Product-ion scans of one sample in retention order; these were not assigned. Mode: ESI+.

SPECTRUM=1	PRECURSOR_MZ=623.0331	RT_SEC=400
184.0755: 12
245.9430: 4
269.9416: 7
287.9516: 6
289.9455: 9
290.9182: 5
291.9421: 5
329.9542: 6
331.9526: 12
333.9569: 4
351.9528: 7
352.9443: 4
353.9556: 8
373.9551: 6
393.9716: 26
395.9671: 5
411.9725: 4
413.9725: 15
415.9744: 13
455.9806: 14
457.9860: 8
475.9930: 20
477.9904: 40
540.0065: 100
540.9984: 11
558.0128: 28
623.0300: 84

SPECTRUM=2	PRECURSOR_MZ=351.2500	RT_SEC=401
125.0045: 15
184.0316: 13
184.0761: 100
185.0817: 9
188.9645: 4
256.2668: 5
264.2236: 7
264.2667: 48
265.2747: 13
349.2367: 6

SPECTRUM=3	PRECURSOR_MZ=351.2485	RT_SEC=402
125.0023: 10
184.0752: 100
185.0784: 7
264.2279: 12
264.2695: 54
265.2698: 15

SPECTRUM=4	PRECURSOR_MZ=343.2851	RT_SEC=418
95.0944: 9
105.0728: 4
117.0743: 6
124.9979: 7
144.0929: 6
145.1060: 7
147.1147: 6
163.0763: 7
184.0323: 7
184.0733: 100
185.0843: 6
189.1663: 5
199.1335: 6
235.1662: 4
236.1057: 5
256.2619: 9
264.2046: 5
264.2633: 35
265.2816: 12
266.2774: 6
267.2001: 7
327.0769: 5
328.2772: 4
341.1758: 4

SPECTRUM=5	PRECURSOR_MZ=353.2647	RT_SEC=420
109.1054: 5
125.0048: 18
184.0747: 100
185.0746: 9
264.2689: 71
265.2689: 9

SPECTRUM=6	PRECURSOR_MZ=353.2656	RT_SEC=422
124.9989: 13
184.0760: 100
185.0804: 8
264.2701: 54
265.2731: 12

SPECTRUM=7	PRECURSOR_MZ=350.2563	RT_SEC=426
107.0875: 4
109.1096: 9
125.0031: 6
133.0912: 4
135.1212: 5
149.0150: 5
167.0280: 6
184.0766: 100
185.0750: 9
223.0455: 7
264.2089: 5
264.2688: 61
265.2618: 9
313.1953: 15
313.2695: 5
314.2077: 5
314.2721: 5
331.2146: 41
332.2177: 9

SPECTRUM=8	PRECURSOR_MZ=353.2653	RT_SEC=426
98.9889: 6
119.0870: 4
125.0026: 12
133.0658: 5
184.0752: 100
185.0717: 7
186.0889: 4
264.2683: 58
265.2652: 11
353.2646: 14

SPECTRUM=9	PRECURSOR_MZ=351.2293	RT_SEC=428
125.0037: 7
184.0761: 100
185.0796: 12
221.1131: 4
264.2701: 76
265.2723: 9
313.2115: 7
331.2065: 9

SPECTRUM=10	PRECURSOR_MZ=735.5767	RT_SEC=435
125.0026: 5
184.0748: 100
185.0815: 8
379.2823: 70
380.2850: 17

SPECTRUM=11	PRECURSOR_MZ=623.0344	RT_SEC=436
125.9946: 5
247.9324: 6
269.9393: 5
287.9485: 5
289.9390: 4
291.9373: 4
329.9634: 4
331.9553: 14
333.9437: 4
343.1954: 7
351.9637: 8
352.9438: 6
353.9583: 5
361.2020: 5
391.9782: 5
393.9725: 32
413.9760: 17
415.9710: 12
455.9888: 25
456.9932: 4
457.9850: 5
475.9942: 26
477.9895: 38
478.9809: 6
539.9015: 4
540.0076: 100
541.0144: 10
558.0212: 32
602.0258: 5
623.0305: 90

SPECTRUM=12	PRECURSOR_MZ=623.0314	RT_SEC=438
289.9454: 8
290.9320: 6
291.9402: 4
311.9531: 5
331.9565: 10
333.9501: 4
343.1923: 7
351.9654: 7
353.9580: 4
354.9416: 5
373.9683: 6
393.9713: 20
395.9675: 5
411.9848: 5
413.9750: 16
415.9678: 12
455.9860: 13
475.9932: 25
477.9882: 35
539.9301: 8
540.0077: 100
541.0021: 14
558.0177: 34
559.0265: 4
623.0332: 76

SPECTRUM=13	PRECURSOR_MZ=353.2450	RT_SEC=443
125.0018: 15
184.0737: 100
185.0779: 10
264.2682: 60
265.2591: 5

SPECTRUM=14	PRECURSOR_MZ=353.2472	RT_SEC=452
109.1139: 4
125.0018: 12
184.0217: 7
184.0756: 100
185.0744: 15
208.2156: 5
264.2682: 54
265.2707: 18

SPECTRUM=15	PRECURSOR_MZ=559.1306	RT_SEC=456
150.0513: 1
159.1251: 1
167.0671: 1
223.0586: 4
225.0240: 2
225.0512: 3
226.0436: 2
227.0387: 2
256.2520: 1
269.9643: 1
286.9989: 2
288.0185: 2
300.0661: 4
301.0618: 3
302.0612: 2
356.0819: 2
357.0713: 2
358.0807: 2
359.9972: 1
369.1584: 1
394.2452: 1
478.3214: 1
557.3751: 1
559.1322: 100

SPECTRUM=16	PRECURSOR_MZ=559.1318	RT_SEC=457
120.0778: 1
223.0432: 1
223.0737: 4
224.0593: 1
225.0526: 4
226.0531: 3
227.0427: 3
228.0451: 2
231.0745: 1
266.0724: 2
267.0056: 2
284.9958: 2
286.9776: 2
288.0160: 2
299.0490: 2
301.0692: 4
303.0612: 1
336.1658: 2
341.2982: 2
356.0725: 2
357.0571: 2
358.0777: 2
359.0565: 2
373.0851: 1
375.0836: 2
506.3646: 1
557.4606: 1
559.1304: 100

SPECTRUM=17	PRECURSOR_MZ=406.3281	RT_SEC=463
125.0055: 12
184.0100: 5
184.0438: 8
184.0742: 100
185.0595: 5
185.0779: 7
255.1259: 6
257.0758: 5
264.2661: 33
265.2666: 8
266.2835: 7
339.2311: 6
357.2410: 12
361.3362: 9

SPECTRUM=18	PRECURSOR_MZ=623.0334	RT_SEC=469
254.9274: 5
267.9464: 4
269.9398: 5
274.9295: 4
287.9473: 7
289.9427: 8
309.9500: 5
311.9463: 7
331.9502: 17
333.9529: 8
351.9352: 5
351.9627: 13
352.9496: 5
373.9611: 7
393.9698: 25
411.9771: 5
413.9771: 18
415.9739: 20
455.9905: 19
457.9837: 4
475.9954: 27
477.9923: 43
478.9883: 5
540.0054: 100
541.0132: 12
558.0168: 35
602.0204: 5
623.0301: 92

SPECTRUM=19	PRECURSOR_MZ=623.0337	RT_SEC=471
248.9799: 5
265.9483: 6
289.9478: 6
309.9523: 5
329.9601: 7
331.9535: 11
333.9383: 4
351.9563: 9
353.9541: 6
371.9601: 4
393.9687: 20
395.9637: 5
413.9776: 14
415.9734: 11
455.9911: 17
457.9898: 6
475.9909: 14
476.9923: 5
477.9880: 32
478.9937: 5
496.0033: 4
539.8917: 4
540.0042: 100
541.0118: 13
558.0073: 32
559.0167: 7
623.0341: 94

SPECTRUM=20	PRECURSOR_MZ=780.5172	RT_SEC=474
143.0871: 4
146.9862: 16
184.0754: 100
185.0726: 7
199.1473: 7
389.2982: 5
577.5171: 4
599.4885: 7
621.4810: 22
622.4799: 9
641.5880: 4

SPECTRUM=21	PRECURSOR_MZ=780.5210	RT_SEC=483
95.0910: 8
109.1085: 7
133.1022: 5
145.1001: 6
146.9825: 20
157.0949: 5
164.0076: 10
173.1364: 4
184.0748: 100
185.0774: 7
278.2233: 4
313.2679: 13
367.2737: 4
389.3049: 7
577.5348: 6
599.5165: 6
619.4625: 5
621.4862: 18
622.4823: 6
623.5023: 4
641.5692: 8
725.5040: 4

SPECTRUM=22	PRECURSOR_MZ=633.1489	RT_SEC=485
105.0764: 1
167.0562: 1
184.0700: 1
207.0313: 1
222.1457: 1
223.0671: 3
224.0709: 1
225.0245: 1
225.0588: 2
226.0516: 1
226.9962: 1
227.0302: 1
264.2707: 2
265.2695: 1
281.0526: 1
284.1558: 1
285.0157: 2
286.0127: 2
287.9958: 1
299.0771: 1
300.0623: 1
301.0544: 2
302.9739: 1
303.0219: 1
343.0163: 1
355.0656: 1
356.0306: 1
356.0601: 1
357.0558: 2
358.0700: 2
359.0351: 1
361.0270: 1
374.0737: 1
375.0741: 1
391.2322: 1
633.1512: 100

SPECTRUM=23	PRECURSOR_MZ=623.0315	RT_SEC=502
125.9918: 6
247.9347: 5
267.9406: 6
269.9316: 6
287.9499: 7
289.9474: 10
291.9373: 6
309.9546: 5
329.9565: 5
331.9571: 12
332.9422: 4
336.9362: 5
351.9646: 8
353.9548: 4
373.9600: 5
391.9670: 4
393.9675: 14
413.9796: 9
415.9723: 9
455.9756: 18
457.9837: 6
475.9929: 19
477.9932: 38
478.9759: 4
540.0084: 100
541.0137: 16
558.0146: 36
623.0331: 81

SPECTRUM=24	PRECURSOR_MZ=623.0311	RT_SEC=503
245.9356: 4
247.9305: 5
289.9492: 6
291.9404: 5
292.9157: 5
331.9520: 15
333.9522: 6
336.9420: 4
351.9217: 4
351.9553: 7
352.9452: 5
373.9686: 5
393.9675: 15
395.9707: 5
411.9835: 6
413.9792: 20
415.9723: 15
455.9904: 25
457.9834: 4
475.9911: 20
477.9876: 39
478.9701: 5
494.0091: 4
540.0060: 100
541.0073: 15
558.0129: 32
601.9980: 5
623.0331: 86

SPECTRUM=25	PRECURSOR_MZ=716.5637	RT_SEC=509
184.0464: 11
184.0762: 100
252.2658: 19
264.2648: 47
265.2694: 8
273.1252: 5
282.2780: 7
506.4816: 6
518.4978: 5
519.4704: 5

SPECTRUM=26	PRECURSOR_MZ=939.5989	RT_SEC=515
104.1139: 3
146.9860: 3
184.0698: 4
206.0661: 3
286.9691: 4
305.9699: 12
306.9908: 3
341.3080: 5
740.5029: 3
749.5200: 4
797.5449: 3
804.4465: 3
804.5206: 3
805.5088: 3
808.5624: 4
936.4485: 3
937.5976: 4
939.5946: 100

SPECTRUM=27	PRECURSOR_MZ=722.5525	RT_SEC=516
184.0113: 2
184.0746: 33
185.0809: 4
203.0590: 2
542.4708: 2
560.4970: 2
666.4213: 2
666.5172: 2
667.5040: 2
679.0807: 1
722.5554: 100

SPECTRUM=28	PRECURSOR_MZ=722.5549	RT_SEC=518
95.0906: 2
107.9755: 2
109.1066: 2
135.0130: 3
184.0746: 52
185.0765: 5
302.2197: 2
542.5018: 5
560.5134: 2
666.4871: 3
685.4282: 2
722.5541: 100

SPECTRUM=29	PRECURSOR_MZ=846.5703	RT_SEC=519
146.9834: 7
164.0166: 4
184.0756: 100
185.0806: 5
624.5020: 4
661.6182: 6
662.4971: 5
662.6202: 6
663.5022: 13
664.3577: 5
664.4974: 5
665.5151: 4
787.4905: 12
788.4957: 7
789.4700: 5
844.4924: 4
846.5650: 5

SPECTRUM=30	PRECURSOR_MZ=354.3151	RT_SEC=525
125.0007: 5
143.0821: 6
354.3177: 100

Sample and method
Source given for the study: animalia
Mass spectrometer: maXis
Preparation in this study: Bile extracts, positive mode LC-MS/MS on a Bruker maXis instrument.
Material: bile
Method: positive mode LC-MS/MS, maXis
Title: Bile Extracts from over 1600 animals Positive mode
